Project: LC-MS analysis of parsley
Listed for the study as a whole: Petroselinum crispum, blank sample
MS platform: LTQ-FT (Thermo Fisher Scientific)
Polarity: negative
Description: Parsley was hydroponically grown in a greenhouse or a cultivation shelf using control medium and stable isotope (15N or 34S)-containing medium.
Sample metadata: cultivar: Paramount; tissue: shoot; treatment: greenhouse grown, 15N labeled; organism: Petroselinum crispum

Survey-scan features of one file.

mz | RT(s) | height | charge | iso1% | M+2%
363.166 | 2081 | 1.7e4 | 1 | 22 | -
977.408 | 2083 | 4.1e4 | 1 | 40 | 16
929.351 | 2083 | 1.7e4 | 1 | 40 | -
665.176 | 2085 | 4.1e4 | 1 | 28 | -
525.183 | 2085 | 3.4e4 | 1 | 17 | -
819.202 | 2085 | 1.7e4 | 1 | 46 | -
526.222 | 2085 | 1.7e4 | - | - | -
863.377 | 2087 | 2.3e4 | 1 | 47 | -
491.120 | 2087 | 1.7e4 | 1 | 33 | 29
1223.332 | 2087 | 1.7e4 | 1 | 88 | 27
611.148 | 2089 | 2.2e4 | 1 | 33 | -
443.193 | 2091 | 6.2e4 | 1 | 23 | -
925.356 | 2091 | 3.3e4 | 1 | 43 | -
495.209 | 2091 | 1.8e4 | 1 | 28 | -
781.278 | 2091 | 1.7e4 | 1 | 36 | -
927.373 | 2091 | 1.7e4 | 1 | 54 | -
477.162 | 2094 | 9.8e4 | 1 | 18 | -
859.345 | 2094 | 7.9e4 | 1 | 41 | 10
889.334 | 2094 | 4.6e4 | 1 | 45 | 11
415.102 | 2094 | 2.1e4 | 1 | 16 | -
833.236 | 2096 | 6.3e4 | 1 | 41 | -
985.341 | 2096 | 5.6e4 | 1 | 43 | -
865.299 | 2096 | 1.8e4 | 1 | 48 | -
623.162 | 2098 | 7.0e4 | 1 | 24 | -
519.136 | 2098 | 6.3e4 | 1 | 22 | -
1069.305 | 2098 | 5.0e4 | 1 | 52 | -
627.215 | 2098 | 1.9e4 | 1 | 31 | -
941.350 | 2098 | 1.8e4 | - | - | -
613.930 | 2098 | 1.7e4 | - | - | -
641.173 | 2101 | 4.7e4 | 1 | 29 | -
475.146 | 2101 | 4.4e4 | 1 | 24 | -
1087.316 | 2101 | 3.7e4 | 1 | 47 | 22
445.143 | 2101 | 2.8e4 | - | - | -
803.262 | 2101 | 2.7e4 | 1 | 28 | -
581.608 | 2101 | 1.9e4 | - | - | -
445.146 | 2101 | 1.7e4 | - | - | -
787.252 | 2101 | 1.7e4 | 1 | 36 | -
1337.423 | 2103 | 6.3e4 | 1 | 57 | 23
435.188 | 2103 | 4.0e4 | 1 | 21 | -
791.299 | 2103 | 2.5e4 | 1 | 39 | -
929.233 | 2103 | 2.3e4 | 1 | 39 | -
625.199 | 2103 | 2.3e4 | - | - | -
581.619 | 2103 | 2.3e4 | - | - | -
650.042 | 2103 | 2.0e4 | - | - | -
847.252 | 2103 | 2.0e4 | 1 | 38 | -
913.260 | 2103 | 1.6e4 | 1 | 36 | -
565.251 | 2105 | 6.2e4 | 1 | 23 | -
721.257 | 2105 | 4.5e4 | 1 | 35 | -
391.198 | 2105 | 2.4e4 | 1 | 25 | -
769.278 | 2105 | 2.1e4 | 1 | 41 | -
479.178 | 2105 | 1.9e4 | 1 | 21 | -
969.346 | 2105 | 1.7e4 | 1 | 51 | -
851.356 | 2107 | 6.6e4 | 1 | 32 | 10
949.319 | 2107 | 5.0e4 | 1 | 51 | 11
795.332 | 2107 | 3.7e4 | 1 | 36 | -
823.288 | 2107 | 2.9e4 | 1 | 36 | -
467.160 | 2107 | 2.4e4 | - | - | -
526.230 | 2107 | 2.3e4 | - | - | -
625.142 | 2107 | 2.0e4 | 1 | 34 | -
803.356 | 2107 | 2.0e4 | 1 | 41 | -
1131.399 | 2109 | 5.9e4 | 1 | 41 | 19
451.219 | 2109 | 4.5e4 | 1 | 19 | -
1125.352 | 2109 | 4.0e4 | 1 | 47 | 21
927.335 | 2109 | 3.4e4 | 1 | 40 | 12
731.262 | 2112 | 7.9e4 | 1 | 30 | 7
685.256 | 2112 | 5.4e4 | 1 | 32 | -
863.283 | 2112 | 4.5e4 | 1 | 44 | -
783.366 | 2112 | 3.1e4 | 1 | 31 | -
461.167 | 2112 | 2.5e4 | 1 | 25 | -
395.193 | 2112 | 2.4e4 | - | - | -
1247.354 | 2112 | 2.4e4 | 1 | 63 | 29
849.341 | 2112 | 1.7e4 | 1 | 41 | -
741.355 | 2114 | 9.3e4 | 1 | 32 | -
847.215 | 2114 | 5.3e4 | 1 | 36 | 9
801.210 | 2114 | 4.2e4 | 1 | 28 | -
761.345 | 2114 | 2.8e4 | 1 | 27 | -
871.345 | 2114 | 2.3e4 | 1 | 43 | -
849.360 | 2114 | 2.2e4 | - | - | -
829.371 | 2114 | 1.9e4 | 1 | 45 | -
817.334 | 2116 | 9.4e4 | 1 | 32 | 9
867.314 | 2116 | 3.2e4 | 1 | 44 | -
899.340 | 2116 | 2.6e4 | 1 | 47 | -
697.256 | 2116 | 2.3e4 | 1 | 31 | -
677.267 | 2116 | 2.0e4 | 1 | 40 | -
939.371 | 2116 | 1.7e4 | 1 | 62 | -
417.141 | 2118 | 7.3e4 | 1 | 19 | -
577.272 | 2120 | 8.4e4 | 1 | 22 | -
663.214 | 2120 | 5.6e4 | 1 | 27 | -
449.203 | 2120 | 3.9e4 | 1 | 21 | -
345.119 | 2120 | 3.2e4 | 1 | 16 | -
735.235 | 2120 | 3.1e4 | 1 | 35 | -
493.229 | 2120 | 2.6e4 | 1 | 26 | -
703.209 | 2120 | 2.2e4 | 1 | 29 | -
391.125 | 2120 | 1.8e4 | 1 | 22 | -
779.297 | 2120 | 1.7e4 | 1 | 48 | -
329.088 | 2122 | 4.5e4 | 1 | 16 | -
505.193 | 2122 | 1.9e4 | 1 | 29 | -
535.204 | 2125 | 1.7e4 | 1 | 25 | -
679.209 | 2127 | 3.2e4 | - | - | -
295.140 | 2127 | 2.8e4 | 1 | 16 | -
527.235 | 2127 | 2.4e4 | 1 | 26 | -
725.214 | 2129 | 9.5e4 | 1 | 25 | 6
509.188 | 2129 | 1.9e4 | 1 | 28 | -
581.246 | 2132 | 3.6e4 | 1 | 30 | -
585.146 | 2132 | 2.6e4 | 1 | 26 | -
525.219 | 2132 | 2.6e4 | - | - | -
647.256 | 2134 | 7.3e4 | 1 | 30 | -
979.293 | 2134 | 3.8e4 | 1 | 50 | 14
1133.305 | 2134 | 3.3e4 | 1 | 45 | 20
533.245 | 2134 | 2.1e4 | 1 | 24 | -
609.204 | 2134 | 1.9e4 | 1 | 26 | -
509.224 | 2136 | 5.0e4 | 1 | 21 | -
593.209 | 2136 | 2.5e4 | 1 | 23 | -
645.240 | 2136 | 2.2e4 | 1 | 39 | -
377.146 | 2136 | 1.9e4 | - | - | -
677.230 | 2136 | 1.6e4 | 1 | 30 | -
763.302 | 2138 | 3.3e4 | 1 | 39 | -
847.288 | 2138 | 1.8e4 | 1 | 48 | -
581.620 | 2138 | 1.8e4 | - | - | -
526.227 | 2138 | 1.6e4 | - | - | -
455.196 | 2140 | 3.7e4 | 1 | 22 | -
641.173 | 2140 | 2.6e4 | 1 | 32 | -
715.246 | 2140 | 2.5e4 | 1 | 34 | -
585.183 | 2140 | 1.7e4 | 1 | 33 | -
473.206 | 2142 | 9.0e4 | 1 | 14 | -
519.212 | 2142 | 6.0e4 | 1 | 21 | -
797.348 | 2142 | 4.6e4 | 1 | 35 | -
909.230 | 2142 | 2.8e4 | 1 | 47 | 21
341.088 | 2142 | 2.0e4 | - | - | -
965.314 | 2142 | 1.9e4 | 1 | 52 | -
711.345 | 2144 | 7.3e4 | 1 | 34 | 7
891.316 | 2144 | 6.5e4 | 1 | 39 | 11
805.314 | 2144 | 4.3e4 | 1 | 35 | -
526.236 | 2144 | 2.4e4 | - | - | -
480.477 | 2144 | 1.7e4 | - | - | -
581.628 | 2147 | 2.6e4 | - | - | -
650.053 | 2147 | 2.4e4 | - | - | -
613.940 | 2147 | 2.0e4 | - | - | -
867.278 | 2147 | 1.8e4 | 1 | 28 | -
933.288 | 2147 | 1.7e4 | 1 | 35 | -
1253.328 | 2149 | 3.3e4 | 1 | 53 | 25
759.199 | 2149 | 2.9e4 | 1 | 41 | -
417.112 | 2149 | 2.8e4 | - | - | -
981.310 | 2149 | 2.0e4 | 1 | 61 | -
833.271 | 2149 | 1.8e4 | 1 | 50 | -
913.319 | 2151 | 2.2e4 | 1 | 35 | -
841.298 | 2151 | 2.1e4 | 1 | 42 | -
823.288 | 2151 | 1.7e4 | 1 | 39 | -
941.313 | 2154 | 5.6e4 | 1 | 33 | -
665.230 | 2154 | 3.6e4 | 1 | 34 | -
817.241 | 2154 | 2.5e4 | 1 | 34 | -
735.272 | 2154 | 2.1e4 | 1 | 32 | -
841.334 | 2154 | 1.7e4 | 1 | 45 | -
759.330 | 2154 | 1.7e4 | - | - | -
853.298 | 2156 | 5.2e4 | 1 | 35 | 10
435.188 | 2156 | 2.9e4 | 1 | 27 | -
883.214 | 2156 | 2.4e4 | 1 | 45 | -
581.643 | 2156 | 2.1e4 | - | - | -
761.215 | 2156 | 1.9e4 | 1 | 38 | -
855.278 | 2156 | 1.6e4 | 1 | 36 | -
437.167 | 2156 | 1.6e4 | 1 | 23 | -
923.304 | 2158 | 4.8e4 | 1 | 41 | 20
887.340 | 2158 | 1.6e4 | 1 | 45 | -
935.230 | 2161 | 6.4e4 | 1 | 41 | 15
481.193 | 2161 | 3.3e4 | 1 | 18 | -
526.245 | 2161 | 1.8e4 | - | - | -
517.157 | 2163 | 8.7e4 | 1 | 21 | -
1027.256 | 2163 | 6.2e4 | 1 | 45 | 18
957.308 | 2163 | 4.3e4 | 1 | 40 | 9
979.257 | 2163 | 3.5e4 | 1 | 54 | 22
883.250 | 2163 | 3.0e4 | 1 | 38 | -
563.162 | 2163 | 2.1e4 | 1 | 21 | -
539.198 | 2165 | 9.6e4 | 1 | 22 | 3
1013.277 | 2165 | 6.2e4 | 1 | 44 | 21
517.120 | 2165 | 5.7e4 | 1 | 20 | -
473.130 | 2165 | 3.2e4 | 1 | 24 | -
561.146 | 2167 | 9.0e4 | 1 | 23 | -
655.152 | 2167 | 3.5e4 | 1 | 28 | -
579.194 | 2167 | 2.3e4 | - | - | -
875.245 | 2167 | 1.9e4 | 1 | 38 | -
511.146 | 2169 | 2.9e4 | 1 | 26 | -
465.141 | 2169 | 2.6e4 | 1 | 21 | -
431.156 | 2171 | 1.7e4 | 1 | 21 | -
509.188 | 2173 | 1.9e4 | 1 | 26 | -
441.125 | 2173 | 1.9e4 | - | - | -
661.198 | 2176 | 2.2e4 | 1 | 34 | -
535.204 | 2176 | 1.6e4 | 1 | 26 | 38
461.167 | 2178 | 6.0e4 | 1 | 21 | -
437.203 | 2178 | 3.7e4 | 1 | 23 | -
409.172 | 2178 | 2.0e4 | 1 | 17 | -
657.297 | 2178 | 2.0e4 | 1 | 39 | -
363.166 | 2178 | 1.9e4 | 1 | 17 | -
961.261 | 2180 | 2.8e4 | 1 | 38 | -
711.141 | 2180 | 2.4e4 | 1 | 31 | -
659.241 | 2180 | 1.8e4 | 1 | 34 | -
841.334 | 2180 | 1.7e4 | - | - | -
837.303 | 2182 | 6.5e4 | 1 | 38 | -
497.188 | 2182 | 2.1e4 | 1 | 24 | -
751.266 | 2182 | 2.0e4 | 1 | 27 | -
459.086 | 2182 | 1.6e4 | - | - | -
285.062 | 2184 | 5.5e4 | 1 | 15 | -
377.146 | 2184 | 2.2e4 | 1 | 15 | -
795.329 | 2184 | 2.1e4 | 1 | 48 | -
709.292 | 2184 | 1.8e4 | - | - | -
885.360 | 2186 | 5.1e4 | 1 | 42 | 18
587.256 | 2189 | 5.4e4 | 1 | 21 | -
811.324 | 2189 | 3.2e4 | 1 | 44 | 27
751.361 | 2189 | 3.2e4 | 1 | 54 | -
671.277 | 2189 | 2.4e4 | 1 | 40 | 54
569.209 | 2189 | 2.4e4 | 1 | 28 | -
799.324 | 2189 | 2.3e4 | 1 | 43 | -
527.235 | 2189 | 2.0e4 | 1 | 29 | -
817.334 | 2189 | 1.8e4 | 1 | 40 | -
621.298 | 2191 | 3.8e4 | 1 | 30 | -
771.329 | 2191 | 3.4e4 | 1 | 43 | -
777.339 | 2191 | 3.0e4 | 1 | 37 | -
581.646 | 2191 | 1.7e4 | - | - | -
477.198 | 2193 | 4.9e4 | 1 | 19 | -
525.219 | 2193 | 4.8e4 | - | - | -
461.109 | 2193 | 3.0e4 | 1 | 27 | -
479.120 | 2193 | 2.1e4 | 1 | 24 | -
529.251 | 2198 | 3.9e4 | 1 | 23 | -
901.356 | 2198 | 2.6e4 | 1 | 38 | -
483.245 | 2198 | 2.2e4 | 1 | 22 | -
393.177 | 2198 | 2.2e4 | 1 | 18 | -
475.146 | 2198 | 1.9e4 | - | - | -
341.088 | 2200 | 2.9e4 | 1 | 15 | -
561.219 | 2200 | 2.7e4 | 1 | 24 | -
509.224 | 2202 | 5.3e4 | 1 | 26 | -
487.146 | 2204 | 6.1e4 | 1 | 23 | -
803.298 | 2206 | 1.9e4 | - | - | -
365.182 | 2206 | 1.9e4 | - | - | -
847.288 | 2208 | 6.2e4 | 1 | 34 | -
163.040 | 2208 | 5.0e4 | - | - | -
685.162 | 2208 | 4.7e4 | 1 | 29 | -
655.152 | 2208 | 4.1e4 | 1 | 25 | -
673.272 | 2208 | 2.5e4 | - | - | -
1067.289 | 2208 | 2.3e4 | 1 | 64 | -
809.345 | 2208 | 2.0e4 | 1 | 51 | -
835.327 | 2208 | 1.9e4 | 1 | 50 | -
1219.300 | 2208 | 1.7e4 | 1 | 78 | -
813.246 | 2210 | 4.3e4 | - | - | -
526.235 | 2210 | 2.2e4 | - | - | -
943.403 | 2210 | 2.2e4 | 1 | 44 | -
917.331 | 2210 | 2.1e4 | 1 | 49 | -
967.403 | 2210 | 2.1e4 | - | - | -
1261.350 | 2212 | 8.2e4 | 1 | 60 | 20
1111.388 | 2212 | 4.3e4 | 1 | 54 | 18
630.171 | 2212 | 4.2e4 | 2 | 79 | -
956.270 | 2212 | 4.1e4 | 2 | 114 | -
935.748 | 2212 | 3.9e4 | - | - | -
761.288 | 2212 | 3.2e4 | - | - | -
1291.360 | 2212 | 2.4e4 | - | - | -
935.217 | 2212 | 2.3e4 | 1 | 40 | -
849.305 | 2212 | 2.3e4 | 1 | 60 | -
581.661 | 2212 | 2.0e4 | - | - | -
650.091 | 2212 | 2.0e4 | - | - | -
677.230 | 2212 | 2.0e4 | - | - | -
505.157 | 2212 | 1.7e4 | - | - | -
1117.361 | 2212 | 1.7e4 | 1 | 43 | -
793.220 | 2214 | 5.4e4 | 2 | 108 | -
1109.336 | 2214 | 3.1e4 | 1 | 52 | -
1119.321 | 2214 | 2.9e4 | 2 | 118 | -
667.209 | 2214 | 2.6e4 | - | - | -
526.249 | 2214 | 2.5e4 | - | - | -
650.070 | 2214 | 2.3e4 | - | - | -
130.241 | 2214 | 2.1e4 | - | - | -
325.087 | 2214 | 2.0e4 | - | - | -
605.218 | 2214 | 1.7e4 | - | - | -
651.177 | 2217 | 9.2e4 | 1 | 61 | 15
163.040 | 2217 | 6.5e4 | 1 | 11 | -
163.040 | 2217 | 5.2e4 | 1 | 14 | -
651.168 | 2217 | 3.5e4 | 1 | 32 | -
517.233 | 2217 | 3.3e4 | - | - | -
650.060 | 2217 | 2.9e4 | 1 | 16 | -
377.146 | 2217 | 2.2e4 | - | - | -
1381.322 | 2217 | 2.2e4 | - | - | -
613.946 | 2217 | 2.1e4 | - | - | -
781.279 | 2217 | 1.6e4 | - | - | -
757.257 | 2219 | 6.5e4 | 1 | 41 | -
759.273 | 2219 | 5.3e4 | 1 | 37 | -
815.205 | 2219 | 4.3e4 | 1 | 51 | -
651.161 | 2219 | 4.1e4 | 1 | 27 | -
651.212 | 2219 | 4.0e4 | - | - | -
791.299 | 2219 | 3.7e4 | 1 | 34 | 24
327.098 | 2219 | 3.3e4 | - | - | -
1141.308 | 2219 | 3.2e4 | 1 | 58 | -
130.241 | 2219 | 2.7e4 | - | - | -
1466.447 | 2219 | 2.5e4 | 2 | 120 | -
703.246 | 2219 | 2.0e4 | 1 | 48 | -
651.219 | 2219 | 1.8e4 | - | - | -
1031.362 | 2219 | 1.8e4 | 1 | 54 | -
889.336 | 2221 | 6.6e4 | 1 | 56 | 12
1303.898 | 2221 | 6.4e4 | 2 | 168 | -
563.235 | 2221 | 6.1e4 | 1 | 29 | -
831.293 | 2221 | 4.9e4 | 1 | 32 | -
581.651 | 2221 | 4.1e4 | - | - | -
526.258 | 2221 | 4.0e4 | - | - | -
1140.346 | 2221 | 3.9e4 | 2 | 112 | -
650.080 | 2221 | 3.5e4 | - | - | -
805.315 | 2221 | 3.1e4 | 1 | 41 | -
480.497 | 2221 | 2.9e4 | - | - | -
736.750 | 2221 | 2.6e4 | - | - | -
443.157 | 2221 | 2.3e4 | - | - | -
1095.357 | 2221 | 2.3e4 | 1 | 53 | -
325.088 | 2221 | 2.3e4 | - | - | -
442.058 | 2221 | 2.0e4 | - | - | -
423.070 | 2221 | 1.9e4 | - | - | -
704.105 | 2221 | 1.7e4 | 1 | 41 | -
675.215 | 2221 | 1.7e4 | - | - | -
1135.410 | 2224 | 2.8e4 | 1 | 58 | -
763.304 | 2224 | 2.8e4 | 1 | 40 | -
552.568 | 2224 | 2.6e4 | - | - | -
769.219 | 2224 | 2.5e4 | - | - | -
685.199 | 2224 | 2.3e4 | 1 | 32 | -
407.102 | 2224 | 1.9e4 | - | - | -
647.220 | 2225 | 9.2e4 | 1 | 24 | -
789.320 | 2225 | 6.7e4 | 1 | 44 | -
671.256 | 2225 | 5.8e4 | 1 | 33 | -
533.116 | 2225 | 2.8e4 | - | - | -
613.939 | 2225 | 2.4e4 | - | - | -
372.102 | 2225 | 2.3e4 | - | - | -
997.357 | 2225 | 2.2e4 | 1 | 61 | -
1015.250 | 2225 | 2.1e4 | 1 | 50 | -
690.682 | 2225 | 1.9e4 | - | - | -
552.545 | 2225 | 1.8e4 | - | - | -
721.257 | 2225 | 1.7e4 | - | - | -
775.267 | 2228 | 4.9e4 | 1 | 40 | 25
689.149 | 2228 | 3.6e4 | - | - | -
581.630 | 2228 | 3.1e4 | - | - | -
526.239 | 2228 | 2.9e4 | - | - | -
713.230 | 2228 | 2.9e4 | 1 | 46 | -
673.176 | 2228 | 2.4e4 | - | - | -
507.173 | 2228 | 2.1e4 | - | - | -
480.478 | 2228 | 2.0e4 | - | - | -
659.220 | 2228 | 1.7e4 | - | - | -
659.256 | 2228 | 1.7e4 | - | - | -
713.303 | 2230 | 6.9e4 | 1 | 37 | -
991.403 | 2230 | 6.4e4 | 1 | 46 | 14
731.313 | 2230 | 5.5e4 | 1 | 37 | -
771.273 | 2230 | 4.2e4 | 1 | 35 | -
689.267 | 2230 | 2.6e4 | 1 | 36 | -
581.641 | 2230 | 2.4e4 | - | - | -
773.252 | 2230 | 2.2e4 | 1 | 34 | -
843.257 | 2230 | 2.0e4 | 1 | 36 | -
613.950 | 2230 | 2.0e4 | - | - | -
808.226 | 2230 | 1.8e4 | 2 | 89 | -
1291.360 | 2232 | 8.4e4 | 1 | 68 | 25
293.125 | 2232 | 6.6e4 | 1 | 10 | -
665.267 | 2232 | 4.1e4 | 1 | 30 | -
433.208 | 2232 | 3.9e4 | 1 | 22 | -
645.175 | 2232 | 2.3e4 | - | - | -
650.069 | 2232 | 1.7e4 | - | - | -
711.308 | 2234 | 5.0e4 | 1 | 31 | -
665.303 | 2234 | 2.7e4 | 1 | 24 | -
965.758 | 2234 | 2.4e4 | - | - | -
451.219 | 2234 | 1.9e4 | - | - | -
339.166 | 2236 | 4.1e4 | 1 | 15 | -
445.172 | 2236 | 2.8e4 | 1 | 19 | -
533.178 | 2236 | 2.6e4 | 1 | 19 | -
802.207 | 2236 | 1.9e4 | 2 | 83 | -
650.043 | 2236 | 1.8e4 | - | - | -
486.175 | 2236 | 1.6e4 | - | - | -
1123.372 | 2238 | 7.0e4 | 1 | 55 | 19
1127.336 | 2238 | 6.7e4 | 1 | 61 | 21
933.288 | 2238 | 5.9e4 | 1 | 43 | 15
959.239 | 2238 | 2.8e4 | 2 | 96 | -
675.134 | 2238 | 1.8e4 | - | - | -
361.151 | 2238 | 1.8e4 | - | - | -
497.188 | 2240 | 9.3e4 | 1 | 18 | -
373.151 | 2240 | 5.8e4 | - | - | -
979.331 | 2240 | 2.6e4 | 1 | 47 | -
1137.352 | 2240 | 2.2e4 | 1 | 53 | -
581.609 | 2240 | 2.1e4 | - | - | -
497.152 | 2240 | 2.0e4 | 1 | 18 | -
613.919 | 2240 | 1.7e4 | - | - | -
1147.373 | 2242 | 3.6e4 | 1 | 58 | 20
817.204 | 2242 | 3.0e4 | 1 | 41 | -
653.245 | 2242 | 2.9e4 | 1 | 35 | -
945.419 | 2242 | 2.5e4 | 1 | 33 | -
437.203 | 2242 | 1.8e4 | - | - | -
539.235 | 2244 | 3.9e4 | 1 | 23 | -
391.161 | 2244 | 3.4e4 | 1 | 16 | -
847.338 | 2244 | 3.3e4 | 1 | 29 | -
1013.315 | 2244 | 2.8e4 | 1 | 51 | -
771.199 | 2244 | 2.5e4 | 1 | 35 | -
525.219 | 2246 | 8.1e4 | 1 | 27 | -
563.162 | 2246 | 2.8e4 | 1 | 28 | -
547.168 | 2246 | 2.5e4 | 1 | 23 | -
297.048 | 2246 | 2.3e4 | - | - | -
679.282 | 2246 | 1.7e4 | 1 | 37 | -
517.157 | 2248 | 5.2e4 | 1 | 26 | -
479.214 | 2248 | 3.8e4 | 1 | 21 | -
701.303 | 2248 | 1.6e4 | - | - | -
379.161 | 2250 | 2.3e4 | 1 | 18 | -
759.308 | 2252 | 4.4e4 | 1 | 33 | -
433.172 | 2252 | 3.0e4 | 1 | 20 | -
389.182 | 2252 | 2.2e4 | - | - | -
1101.367 | 2252 | 2.1e4 | 1 | 57 | -
577.178 | 2254 | 9.3e4 | 1 | 27 | -
